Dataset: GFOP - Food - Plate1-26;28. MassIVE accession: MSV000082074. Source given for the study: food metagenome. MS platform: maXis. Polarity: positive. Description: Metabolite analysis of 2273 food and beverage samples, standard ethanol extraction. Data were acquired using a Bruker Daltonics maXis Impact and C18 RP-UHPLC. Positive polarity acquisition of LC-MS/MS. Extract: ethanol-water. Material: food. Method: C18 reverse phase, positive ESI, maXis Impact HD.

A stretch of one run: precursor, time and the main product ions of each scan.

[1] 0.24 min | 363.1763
363.176 100
273.144 56
216.121 15
272.136 12
214.094 8
274.147 8
361.196 7
227.104 6
305.134 6
215.103 6
183.112 6
244.141 5
203.053 5
198.112 4
234.098 3
181.098 3
213.085 3
149.070 3
182.103 2
255.133 2
146.080 2
116.071 2
191.082 2
179.080 2
209.094 2
319.150 2
182.083 2
137.068 2
177.066 2
163.086 2
271.169 2
162.076 2
217.126 2
245.148 2
165.066 2
125.071 1

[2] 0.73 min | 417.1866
148.111 100
176.106 23
175.122 14
149.115 11
363.155 10
315.134 9
381.166 9
345.145 6
163.038 6
147.104 5
164.106 5
146.096 5
134.095 4
120.079 4
164.040 4
162.091 4
191.117 3
317.150 3
226.121 3
177.110 3
335.158 3
333.144 3
273.158 3
192.100 3
353.170 3
319.165 3
255.149 2
174.091 2
301.153 2
283.140 2
299.137 2
173.108 2

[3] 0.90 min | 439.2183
147.043 100
439.219 61
277.166 54
188.070 19
260.140 17
423.186 12
192.102 11
144.067 11
218.117 11
278.167 10
114.102 9
319.175 9
278.138 8
148.046 8
261.141 6
217.134 6
437.196 5
131.127 5
162.073 5
405.175 5
146.058 5
235.144 5
115.087 4
127.038 4
205.096 4
257.159 4
403.194 4
219.119 4
132.080 3
160.073 3
221.080 3
136.073 3
119.050 3
343.176 3
159.088 3
358.137 3

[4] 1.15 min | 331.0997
151.038 100
331.098 57
285.095 34
255.041 15
236.094 13
149.063 9
260.093 9
273.055 9
152.040 9
312.135 8
329.149 8
250.106 7
137.058 7
220.063 7
164.107 6
152.071 6
286.101 6
213.037 6
262.069 6
235.109 6
203.050 6
209.049 6
208.094 5
278.094 5
169.047 5
148.048 5
230.138 5

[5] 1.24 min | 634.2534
331.100 100
291.107 64
273.096 12
292.111 9
233.065 8
273.059 7
187.059 7
326.143 4
255.084 4
245.101 2
309.118 2
215.054 2
169.048 2
129.018 2

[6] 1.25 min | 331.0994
331.100 100
273.057 40
312.134 23
151.038 19
285.094 9
213.037 8
313.134 8
183.063 7
227.056 7
137.058 5
230.137 5
168.067 4
180.064 4
149.061 4
271.080 4
268.144 4
329.155 4
212.129 3
284.144 3
266.135 3
151.113 3
315.139 3
213.103 3
295.077 3
274.070 2
136.062 2
198.111 2
272.107 2
275.060 2
254.095 2
236.094 2
312.091 2
169.047 2
129.073 2
152.072 2

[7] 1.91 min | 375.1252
375.124 100
317.085 18
144.078 11
200.126 10
271.075 7
208.060 7
285.090 7
218.068 7
373.178 6
297.122 6
156.136 6
81.036 5
142.053 4
145.033 4
147.043 4
148.076 4
162.050 4
188.078 4
229.094 3
329.114 3

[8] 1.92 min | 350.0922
230.140 100
212.126 70
258.133 56
350.089 55
348.141 36
334.186 25
170.153 22
144.078 21
151.037 20
265.194 20
214.069 20
316.173 20
295.134 19
131.049 18
144.099 18
272.113 17
169.069 17
188.070 16
186.072 16

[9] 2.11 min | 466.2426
466.245 100
304.191 40
272.164 9
305.189 8
195.086 4
285.122 4
287.190 3
286.176 3
448.178 3
177.051 3
303.136 3
304.130 2
429.174 2

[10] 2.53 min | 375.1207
375.118 100
285.086 15
212.129 10
317.081 6
166.086 6
243.071 5
134.098 4
373.182 4
151.079 4
163.038 4
244.082 4
194.081 4
373.151 3
282.096 3

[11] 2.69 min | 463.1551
304.188 100
136.061 31
313.105 25
305.194 16
461.155 13
196.062 10
168.061 10
268.102 8
150.053 7
463.156 6
178.048 6
285.128 5
331.107 5
163.038 5

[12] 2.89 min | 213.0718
185.070 100
167.059 25
140.047 24
186.072 13
160.063 5
159.055 4
168.063 4

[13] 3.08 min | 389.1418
389.142 100
331.100 51
207.065 31
175.037 19
387.160 14
285.096 10
271.083 8
273.059 7
151.039 6
332.099 6
209.152 6
147.041 6
213.037 5
208.070 5
269.095 5
194.080 5
225.075 5
209.106 4
387.123 4
162.094 4
371.122 4
127.040 4
191.141 4
266.138 4
189.125 4
214.102 4
371.172 4
154.090 4
294.142 3
207.137 3
138.054 3
309.123 3

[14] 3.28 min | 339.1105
207.064 100
175.038 43
177.054 27
147.043 21
145.028 18
337.183 12
208.067 12
119.047 11
191.080 8
178.058 5
176.042 5
279.134 5
163.038 4
150.055 4
157.039 4
205.098 3
337.137 3
131.128 3
117.026 3
120.079 2
168.135 2
209.065 2
158.058 2
149.057 2
319.136 2

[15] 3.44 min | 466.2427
304.190 100
466.244 89
305.194 20
137.058 6
447.177 4
151.038 4
147.043 4
429.168 3
177.055 3
464.210 3
223.092 2
463.214 2
146.083 2
286.178 2
145.026 2
165.072 2

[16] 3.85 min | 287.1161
137.059 100
267.113 23
223.085 19
201.053 17
135.042 11
138.061 9
207.092 9
211.088 8
185.067 7
168.136 6
153.020 6
209.105 6
237.027 6
271.109 6
285.166 5
130.062 5
249.102 5
109.099 5
143.048 5
167.059 5
219.017 5
224.092 5
122.035 4
136.065 4
91.052 4
255.021 4
140.043 4
115.052 4
135.116 4
121.098 4
193.077 3
169.078 3
208.095 3

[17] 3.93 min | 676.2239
676.224 100
256.117 88
271.059 75
406.171 40
274.127 25
238.106 21
130.085 19
388.159 17
272.063 11
257.120 10
407.173 10
370.148 9
128.069 8
70.066 6
133.049 5
544.180 5
389.165 5
127.038 4
112.076 4
177.055 4
239.111 4
137.058 4
232.118 4
115.040 4
265.098 3
151.040 3
187.060 3
352.135 3
97.027 3
371.154 3
275.132 3
316.142 3
131.088 2
408.171 2
163.074 2
207.065 2

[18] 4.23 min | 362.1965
122.095 100
362.197 99
224.164 67
121.028 41
91.054 24
140.105 14
360.216 9
225.167 7
260.126 6
216.120 5
123.099 4
137.061 4
94.066 4
132.080 4
92.056 3
278.141 3
122.031 3
96.082 3
109.063 2
202.102 2
145.103 2
93.069 2
138.057 2

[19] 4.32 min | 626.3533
292.139 100
130.085 93
623.030 63
271.059 37
626.353 32
624.035 16
274.126 15
293.140 12
131.087 8
541.010 7
187.148 7
272.061 6
446.289 5
256.117 4
177.054 4
147.116 4
299.201 4
159.117 4
290.123 4
145.101 4
133.100 4
622.027 4
95.085 3
70.066 3
151.039 3
275.131 3
105.069 3
93.069 3
624.341 3
135.115 3
187.061 3
107.084 3
185.130 3
121.099 3
147.078 3
137.058 2

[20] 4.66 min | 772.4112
454.192 100
772.410 41
436.182 29
455.196 20
292.138 19
418.171 11
130.085 7
400.159 6
274.128 6
437.184 6
456.197 5
256.115 4
121.100 4
189.163 3
149.132 3
271.060 3
161.131 3
145.049 3
293.139 3
428.316 3
177.053 2
133.099 2
283.206 2
238.104 2
159.114 2
452.176 2

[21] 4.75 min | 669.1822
271.059 100
622.027 30
145.049 24
346.198 15
272.063 15
163.059 13
127.037 7
325.113 5
85.029 4
97.028 4
623.033 4
344.186 4
177.056 4
347.203 3
137.059 3
165.090 2
351.217 2

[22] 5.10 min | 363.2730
263.081 100
281.091 23
309.086 16
206.083 9
235.085 5
264.085 4
291.078 4
207.091 2
205.076 2

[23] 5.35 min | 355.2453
175.038 100
207.064 95
147.044 65
353.230 59
355.247 51
137.060 46
119.048 34
208.070 14
176.042 12
148.050 9
121.100 8
164.044 8
159.120 7
179.067 7
133.100 7
83.049 6
157.039 6
143.094 6
138.063 6
135.048 6
107.085 5
91.052 5
183.120 5

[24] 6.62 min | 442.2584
273.111 100
149.059 69
274.115 21
167.071 16
137.060 8
150.063 6
241.085 5
213.090 4
255.101 3
151.074 3
106.042 3
287.091 3
121.061 3
109.101 2
181.063 2
182.158 2

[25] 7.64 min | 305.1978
137.058 100
271.096 22
136.051 12
138.061 11
122.035 6
272.099 5
94.042 4
259.095 4
228.073 2

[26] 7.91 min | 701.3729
701.373 100
184.074 13
469.275 12
663.465 9
699.401 7
699.461 7
470.287 6
451.261 5
253.213 5
109.102 4
147.044 4
395.252 3
698.439 3
185.078 3
698.489 3

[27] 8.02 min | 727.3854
727.389 100
481.279 11
463.266 6
563.426 4
482.278 2
97.028 2
287.109 2
464.274 2
167.031 2
151.039 1
725.458 1
127.036 1
237.223 1
564.429 1
457.255 1
311.186 1
238.226 1
262.253 1
565.435 1
725.421 1
329.204 1

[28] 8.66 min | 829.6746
505.425 100
235.205 63
487.414 61
253.216 57
523.435 52
506.428 36
217.195 32
488.419 21
524.437 18
254.218 16
271.227 13
135.116 13
469.406 12
121.099 11
236.208 10
489.425 7
218.197 6
507.433 6
184.070 6
470.406 6
123.117 5
179.142 5
541.443 5
95.085 5
137.131 4
111.116 4
149.131 4
97.100 4
523.366 4
151.146 4
165.129 3
175.145 3
542.451 3
233.191 3
161.135 3
153.128 3

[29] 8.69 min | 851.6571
851.658 100
563.429 4
506.428 3
849.650 3
524.432 2
507.428 2
488.424 2
581.440 2
487.413 2
505.428 1
253.217 1
236.208 1
217.196 1
439.307 1
582.444 1
254.219 1
489.429 1
564.433 1
147.043 1
523.435 1
849.468 1
335.254 1
525.452 1

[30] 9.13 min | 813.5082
184.073 100
813.514 80
519.295 6
185.075 6
535.287 4

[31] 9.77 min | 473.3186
361.193 100
305.130 47
362.196 24
417.255 20
249.067 19
306.133 11
418.259 7
250.071 4
471.349 4
363.198 3
147.118 3

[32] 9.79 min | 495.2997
495.301 100
204.136 12
273.187 8
217.116 8
211.203 7
148.065 6
253.211 6
133.102 6
235.205 6
323.292 6
217.192 5
111.076 5
248.161 5
83.087 5

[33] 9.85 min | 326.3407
326.342 100
284.294 58
285.298 15
233.897 4
266.284 3

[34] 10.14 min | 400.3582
400.357 100
148.076 54
130.064 33
149.079 7
103.052 6
131.068 5
144.079 3
105.031 2

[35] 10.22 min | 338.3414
338.341 100
109.100 23

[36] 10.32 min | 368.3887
368.389 100
144.137 20
88.074 3
102.091 2
137.058 2
284.295 2

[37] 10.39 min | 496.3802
216.138 100
234.148 93
188.105 47
218.119 27
235.151 23
217.124 19
217.140 19
494.566 15
189.126 11
219.119 6
273.183 6
189.091 5
234.101 5
240.233 5
336.803 5

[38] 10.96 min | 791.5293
791.531 100
789.549 10
535.288 8
511.290 7
137.059 5
615.490 4
512.293 3
313.273 3
337.274 3
257.191 3
339.290 3
536.290 2
519.298 2
263.234 2
314.272 2
788.557 2
133.096 1
338.280 1

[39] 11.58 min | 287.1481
201.055 100
135.044 40
171.043 31
143.047 22
202.059 16
228.895 15
115.054 14
233.901 12
230.888 10
235.896 9
138.090 8
256.894 7
115.962 6
173.057 6
159.045 5

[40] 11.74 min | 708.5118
607.391 100
663.453 97
551.329 83
495.267 62
664.458 48
608.396 41
552.333 32
496.272 19
665.458 10
439.203 9
609.396 8
553.338 7
708.511 4
497.273 4
440.208 3
